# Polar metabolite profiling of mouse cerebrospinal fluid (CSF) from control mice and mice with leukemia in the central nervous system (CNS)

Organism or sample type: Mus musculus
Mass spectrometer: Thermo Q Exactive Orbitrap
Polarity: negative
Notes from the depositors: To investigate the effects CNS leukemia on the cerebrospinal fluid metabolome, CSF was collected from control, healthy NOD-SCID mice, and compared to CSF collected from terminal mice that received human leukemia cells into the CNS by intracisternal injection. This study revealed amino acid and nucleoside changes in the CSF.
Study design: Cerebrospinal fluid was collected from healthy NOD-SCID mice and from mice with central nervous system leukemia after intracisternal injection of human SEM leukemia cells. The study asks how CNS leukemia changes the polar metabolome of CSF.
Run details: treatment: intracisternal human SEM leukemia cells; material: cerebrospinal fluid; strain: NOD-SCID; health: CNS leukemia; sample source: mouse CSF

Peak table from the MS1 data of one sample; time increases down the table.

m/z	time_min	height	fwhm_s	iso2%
202.044	7.51	5.8e5	6	-
281.052	7.51	5.3e5	11	-
292.039	7.51	5.3e5	14	-
290.088	7.51	5.1e5	6	-
318.083	7.51	4.9e5	5	-
381.068	7.51	4.9e5	3	-
390.122	7.52	1.6e6	9	-
260.078	7.52	4.8e5	9	-
88.040	7.53	4.2e6	14	-
125.024	7.53	2.1e6	30	-
144.030	7.53	1.7e6	29	-
492.068	7.53	1.4e6	12	-
298.057	7.53	1.1e6	19	-
407.084	7.53	1.1e6	21	-
261.073	7.53	9.9e5	4	-
145.067	7.53	9.4e5	19	-
261.047	7.53	7.8e5	11	-
432.084	7.53	7.0e5	9	-
120.031	7.53	7.0e5	11	-
422.112	7.53	6.8e5	11	-
533.096	7.53	6.7e5	13	-
573.092	7.53	6.1e5	9	-
465.089	7.53	5.3e5	7	-
421.116	7.53	5.2e5	5	-
493.065	7.55	4.3e6	13	-
531.117	7.55	2.1e6	10	-
465.070	7.55	1.4e6	10	-
317.975	7.55	1.2e6	13	-
491.085	7.55	5.2e5	8	-
190.094	7.56	5.2e6	14	-
146.063	7.56	3.3e6	29	-
135.056	7.56	3.0e6	68	-
433.080	7.56	2.9e6	9	-
221.030	7.56	1.6e6	5	-
343.031	7.56	1.6e6	11	-
183.049	7.56	1.3e6	14	-
102.020	7.56	1.2e6	44	-
118.015	7.56	1.1e6	38	-
172.062	7.56	9.7e5	35	-
193.008	7.56	8.3e5	22	-
